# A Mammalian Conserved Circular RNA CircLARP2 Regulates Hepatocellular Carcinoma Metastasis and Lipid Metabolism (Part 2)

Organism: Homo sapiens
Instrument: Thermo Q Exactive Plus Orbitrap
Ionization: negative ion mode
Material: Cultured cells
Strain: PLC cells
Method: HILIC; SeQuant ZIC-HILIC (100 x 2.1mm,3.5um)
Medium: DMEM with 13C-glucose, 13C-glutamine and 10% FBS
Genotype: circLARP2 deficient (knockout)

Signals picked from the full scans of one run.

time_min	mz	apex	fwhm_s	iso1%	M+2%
7.27	334.906	1.3e6	27	-	-
7.38	520.910	3.3e6	38	-	-
7.38	588.898	2.7e6	38	-	-
7.38	248.960	9.9e6	39	-	-
7.38	316.948	8.0e6	38	-	-
7.38	384.935	4.6e6	38	-	-
7.38	198.931	2.4e6	39	-	-
7.38	284.877	1.5e6	27	-	-
7.42	306.919	1.4e6	39	-	-
7.42	238.931	1.2e6	39	4	35
7.42	452.923	4.2e6	38	9	-
7.42	180.973	3.6e6	39	-	-
7.42	656.885	1.5e6	29	14	-
7.42	402.894	1.2e6	27	-	-
7.49	100.933	7.0e7	10	-	-
7.49	115.920	1.9e7	9	-	-
7.49	283.264	1.7e7	2	20	6
7.49	130.944	1.1e7	157	1	3
7.49	158.975	1.0e7	3	3	3
7.49	101.934	8.8e6	10	-	-
7.49	383.189	5.2e6	1	25	6
7.49	351.251	3.7e6	2	21	5
7.49	419.239	2.7e6	3	23	8
7.49	116.921	2.4e6	3	7	11
7.49	487.226	1.8e6	3	21	5
7.49	399.184	1.4e6	2	22	8
7.49	200.859	1.3e6	31	-	-
7.49	159.975	1.3e6	3	10	-
7.49	473.282	1.1e6	2	30	5
7.49	131.944	1.4e6	32	9	-
7.52	492.346	1.2e6	3	28	4
7.58	396.891	2.0e6	35	7	38
7.58	328.903	1.4e6	39	6	38
7.59	192.928	1.1e6	40	-	-
7.66	200.859	1.2e6	41	-	-
7.72	222.841	1.2e6	42	-	-
7.88	116.921	1.4e6	12	-	-
7.90	588.897	3.6e6	57	-	-
7.90	656.885	2.0e6	56	-	-
7.90	306.919	1.7e6	58	-	-
7.90	334.906	1.5e6	55	-	-
7.90	238.931	1.5e6	58	-	-
7.90	284.877	1.5e6	44	-	-
7.90	402.894	1.3e6	54	-	-
8.03	198.931	2.5e6	55	-	-
8.07	724.873	1.5e6	38	15	-
8.08	520.910	4.7e6	57	-	-
8.18	337.311	1.5e6	2	23	21
8.19	116.921	1.4e6	20	-	-
8.26	112.985	1.6e7	59	2	-
8.26	248.960	1.3e7	58	-	-
8.26	316.948	1.1e7	58	-	-
8.26	384.935	6.3e6	58	-	-
8.26	452.923	5.7e6	57	-	-
8.26	180.973	4.9e6	59	-	-
8.45	116.921	1.3e6	5	-	-
8.59	719.535	2.9e6	2	41	13
8.62	745.551	2.8e6	3	46	14
8.71	112.985	9.6e6	8	2	1
8.71	248.960	5.3e6	7	5	2
8.71	316.948	3.6e6	7	6	2
8.71	180.973	2.3e6	7	3	-
8.71	384.935	1.6e6	7	8	3
8.71	452.923	1.3e6	6	8	3
8.76	365.342	2.6e6	2	25	25
8.77	339.326	1.3e6	2	25	13
8.83	248.960	1.5e6	3	5	2
8.86	733.550	1.8e6	3	40	12
8.87	554.479	1.3e6	2	37	11
8.90	762.508	1.7e6	3	55	-
8.90	580.495	2.2e6	2	41	14
8.96	829.571	2.5e6	3	52	20
8.96	826.561	2.1e6	3	54	22
8.96	839.604	1.9e6	3	57	78
8.96	837.598	1.6e6	3	71	-
8.96	836.595	1.1e6	3	-	-
8.97	720.497	3.2e6	3	46	16
8.97	788.522	2.0e6	3	61	35
8.97	746.513	1.5e6	2	49	19
8.97	100.933	4.7e7	4	-	-
8.97	115.920	1.1e7	7	-	-
8.97	130.944	6.6e6	4	1	3
8.97	101.934	5.9e6	4	5	1
8.97	158.975	5.4e6	7	3	3
8.97	181.054	1.7e6	4	9	4
8.97	738.508	1.6e6	2	48	31
8.97	102.932	1.4e6	6	2	-
8.97	116.921	1.3e6	7	6	3
8.97	712.492	1.0e6	2	51	28
8.99	473.400	3.8e6	1	36	6
9.06	738.508	2.9e6	3	53	25
9.06	764.524	2.4e6	3	55	27
9.06	767.533	1.0e6	3	51	-
9.09	746.513	1.6e6	3	48	14
9.12	747.566	3.2e6	3	45	14
9.14	714.508	1.8e6	6	46	24
9.14	688.492	1.4e6	4	48	22
9.14	717.518	1.1e6	3	45	30
9.19	740.524	1.6e6	3	51	25
9.23	748.528	2.7e6	4	49	18
9.27	722.513	6.0e6	3	46	15
9.27	725.523	1.6e6	3	40	15
9.33	790.539	2.1e6	3	58	34
9.33	367.358	1.5e6	3	27	18
9.35	101.934	1.3e6	10	-	-
9.36	100.933	9.8e6	10	-	-
9.36	115.921	3.4e6	11	-	-
9.36	130.944	1.6e6	10	1	-
9.36	158.975	1.5e6	10	4	-
9.36	672.497	2.0e6	3	40	11
9.39	582.510	5.1e6	3	42	14
9.39	592.544	1.9e6	2	42	-
9.39	594.550	1.6e6	2	40	-
9.39	590.537	1.4e6	3	48	-
9.41	698.513	1.3e6	2	44	14
9.52	766.539	3.9e6	3	54	28
9.58	742.540	2.5e6	4	50	31
9.58	745.550	1.7e6	4	48	43
9.61	716.524	2.7e6	4	52	29
9.61	719.534	1.1e6	4	53	37
9.69	788.581	2.1e6	3	48	20
9.72	750.544	2.6e6	3	52	17
9.79	790.597	1.4e6	4	47	18
9.82	726.544	1.6e6	3	45	22
9.84	700.529	4.8e6	4	45	18
9.85	158.975	2.9e6	7	-	-
9.87	130.944	3.2e6	7	-	-
9.87	100.933	1.9e7	7	-	-
9.87	101.934	2.5e6	7	6	1
9.89	112.985	2.9e6	6	3	1
10.03	248.960	3.8e6	5	5	2
10.03	316.948	2.7e6	4	5	-
10.03	180.973	1.7e6	5	3	-
10.03	384.935	1.2e6	3	7	3
10.10	116.921	1.1e6	5	-	-
10.11	744.555	3.0e6	3	49	30
10.12	116.921	1.1e6	4	-	-
10.22	158.975	6.3e6	33	-	-
10.22	116.921	1.3e6	2	-	-
10.24	115.921	1.3e7	38	-	-
10.25	102.932	1.5e6	37	-	-
10.25	116.921	1.4e6	6	9	-
10.27	100.933	5.2e7	33	-	-
10.27	130.944	9.4e6	29	-	-
10.27	101.934	6.7e6	33	6	-
10.27	520.910	2.6e6	4	9	4
10.27	588.898	2.0e6	4	12	-
10.37	116.921	1.3e6	3	-	-
10.37	728.560	1.0e6	4	51	22
10.39	116.921	1.3e6	1	-	-
10.41	116.921	1.4e6	3	-	-
10.47	116.921	1.3e6	2	-	-
10.58	112.985	1.8e7	18	2	-
10.58	248.960	1.5e7	12	4	2
10.58	316.948	1.2e7	12	6	-
10.58	384.935	7.2e6	8	8	3
10.58	452.923	6.4e6	8	8	4
10.58	180.973	5.6e6	14	-	-
10.58	520.910	5.0e6	7	9	4
10.58	588.897	4.0e6	7	12	4
10.58	116.928	2.4e6	37	-	-
10.58	656.885	2.2e6	7	12	-
10.58	306.919	1.7e6	9	5	31
10.58	238.931	1.6e6	10	-	-
10.58	116.921	1.5e6	8	-	-
10.58	198.931	1.5e6	16	2	3
10.58	724.873	1.4e6	7	14	-
10.64	857.676	1.6e6	4	55	35
10.77	158.975	6.2e6	41	-	-
10.78	100.933	4.8e7	41	-	-
10.82	101.934	6.2e6	41	6	-
10.82	102.932	1.6e6	41	-	-
10.82	116.921	1.5e6	14	-	-
10.85	131.944	1.1e6	17	-	-
10.88	130.944	8.6e6	39	-	-
10.92	116.921	1.2e6	3	-	-
10.99	692.620	1.1e6	3	54	55
11.13	316.948	1.8e7	36	-	-
11.13	452.923	1.0e7	19	-	-
11.13	520.910	8.7e6	19	9	-
11.13	588.898	7.2e6	18	11	4
11.13	442.894	1.8e6	19	-	-
11.13	306.919	2.7e6	19	-	-
11.13	198.931	1.5e6	37	-	-
11.15	384.935	1.1e7	19	-	-
11.15	656.885	3.9e6	18	-	-
11.15	724.873	2.7e6	18	-	-
11.15	792.860	1.8e6	18	-	-
11.15	510.881	1.8e6	18	-	-
11.15	578.869	1.6e6	17	-	-
11.15	860.848	1.3e6	17	16	-
11.15	646.856	1.2e6	17	-	-
11.17	102.957	1.2e6	21	-	-
11.31	248.960	2.1e7	36	-	-
11.31	238.931	2.2e6	36	-	-
11.31	374.906	1.6e6	19	-	-
11.31	317.951	1.1e6	19	-	-
11.46	198.931	1.3e6	55	-	-
11.54	102.932	1.5e6	5	-	-
11.56	102.932	1.2e6	9	-	-
